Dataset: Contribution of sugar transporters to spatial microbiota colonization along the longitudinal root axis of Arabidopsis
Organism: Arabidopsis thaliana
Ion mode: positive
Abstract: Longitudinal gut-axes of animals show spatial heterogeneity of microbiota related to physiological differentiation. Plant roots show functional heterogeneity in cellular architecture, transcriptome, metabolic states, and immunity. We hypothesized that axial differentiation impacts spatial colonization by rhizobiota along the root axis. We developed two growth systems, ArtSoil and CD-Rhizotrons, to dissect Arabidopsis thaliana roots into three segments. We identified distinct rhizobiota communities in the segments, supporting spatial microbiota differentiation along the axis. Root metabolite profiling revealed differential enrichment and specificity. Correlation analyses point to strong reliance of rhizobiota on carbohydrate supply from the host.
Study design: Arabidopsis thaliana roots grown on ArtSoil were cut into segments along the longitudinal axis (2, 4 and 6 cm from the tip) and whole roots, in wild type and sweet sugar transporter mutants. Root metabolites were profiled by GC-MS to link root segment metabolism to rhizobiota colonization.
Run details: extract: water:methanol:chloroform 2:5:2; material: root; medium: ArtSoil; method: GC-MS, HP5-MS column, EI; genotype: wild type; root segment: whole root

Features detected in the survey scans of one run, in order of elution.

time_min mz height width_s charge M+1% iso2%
21.30 129.035 3.5e3 3 - - -
21.30 117.034 3.1e3 9 - - -
21.33 133.016 5.1e3 2 - - -
21.35 324.985 8.1e3 3 - - -
21.35 339.036 4.4e3 2 - - -
21.36 295.099 2.3e4 2 1 32 21
21.36 266.999 1.4e4 3 1 31 -
21.36 369.116 1.3e4 2 1 38 26
21.36 148.064 1.3e4 4 - - -
21.36 400.982 1.2e4 2 - - -
21.36 326.965 1.1e4 2 1 30 -
21.36 265.019 7.7e3 3 1 31 -
21.36 577.118 6.1e3 2 - - -
21.36 399.002 5.9e3 2 1 39 -
21.36 279.067 4.8e3 2 - - -
21.36 474.999 4.1e3 2 1 47 -
21.36 489.054 3.8e3 2 1 50 -
21.36 325.985 3.2e3 3 - - -
21.36 207.157 3.1e3 6 - - -
21.36 145.083 2.7e3 3 - - -
21.36 415.032 1.4e4 2 1 38 26
21.36 401.980 5.1e3 2 - - -
21.36 578.120 3.7e3 2 - - -
21.36 205.049 3.6e3 1 - - -
21.36 133.044 3.4e3 5 - - -
21.36 225.041 3.3e3 6 - - -
21.36 433.079 3.2e3 2 1 30 -
21.36 534.967 2.8e3 2 1 50 35
21.36 299.065 2.8e3 4 - - -
21.36 413.052 2.8e3 2 - - -
21.36 460.949 3.9e3 2 1 46 34
21.36 328.026 2.8e3 17 - - -
21.38 133.012 5.3e3 8 - - -
21.49 192.991 2.8e3 5 - - -
21.50 297.119 2.8e3 1 1 22 -
21.50 239.088 1.4e4 2 1 18 -
21.50 77.034 1.0e4 3 - - -
21.50 357.131 9.9e3 1 1 27 10
21.50 137.058 7.9e3 2 - - -
21.50 361.162 7.2e3 3 1 35 -
21.50 133.014 7.0e3 25 - - -
21.50 91.053 6.2e3 2 - - -
21.50 105.033 5.8e3 2 - - -
21.50 133.043 5.2e3 3 - - -
21.50 331.152 4.1e3 3 - - -
21.50 159.048 4.0e3 1 1 17 -
21.50 89.040 3.3e3 2 1 13 -
21.51 189.073 1.0e4 2 1 24 -
21.51 103.055 7.5e3 2 1 13 -
21.51 117.035 6.0e3 2 - - -
21.51 131.035 5.4e3 27 - - -
21.51 139.073 5.2e3 2 1 15 12
21.51 257.111 4.5e3 2 - - -
21.51 157.065 3.6e3 2 - - -
21.51 147.171 2.8e3 4 1 17 -
21.51 218.108 1.4e4 2 - - -
21.51 129.035 8.9e3 2 - - -
21.51 169.066 6.1e3 2 - - -
21.51 219.103 6.0e3 2 - - -
21.51 243.114 5.1e3 3 - - -
21.51 271.112 4.0e3 2 1 27 -
21.51 233.099 3.9e3 2 - - -
21.51 203.088 3.3e3 3 - - -
21.51 291.122 3.2e3 2 1 29 -
21.51 129.070 1.5e4 2 - - -
21.51 305.138 1.1e4 2 1 32 20
21.51 319.151 8.2e3 2 1 34 13
21.51 343.152 4.6e3 2 - - -
21.51 143.052 4.1e3 2 1 18 -
21.51 523.251 3.5e3 2 1 45 37
21.51 293.136 3.5e3 2 1 33 -
21.51 265.105 3.1e3 2 - - -
21.52 433.201 1.6e4 2 1 39 25
21.52 593.255 9.3e3 2 1 48 32
21.52 318.145 9.0e3 2 - - -
21.52 289.125 8.6e3 2 - - -
21.52 230.111 5.5e3 2 - - -
21.52 569.256 5.0e3 2 1 47 28
21.52 683.304 4.1e3 2 1 62 45
21.56 343.028 2.7e3 9 - - -
21.62 327.022 6.5e3 14 - - -
21.63 192.993 3.1e3 11 - - -
21.67 192.994 2.7e3 1 - - -
21.69 361.162 3.5e3 5 - - -
21.70 192.994 3.0e3 7 - - -
21.73 369.116 2.9e3 2 1 39 29
21.73 221.081 9.7e3 4 1 22 -
21.73 295.098 4.1e3 2 1 27 -
21.74 267.003 4.6e3 32 - - -
21.76 326.962 3.4e3 1 - - -
21.84 169.066 2.3e4 2 1 15 -
21.84 129.069 1.3e4 2 - - -
21.84 133.012 8.1e3 5 - - -
21.84 331.151 7.5e3 2 - - -
21.84 131.040 6.8e3 2 - - -
21.84 293.132 5.3e3 2 - - -
21.84 133.046 4.8e3 3 - - -
21.84 294.115 3.9e3 2 - - -
21.84 157.065 3.4e3 1 - - -
21.84 143.052 3.0e3 1 - - -
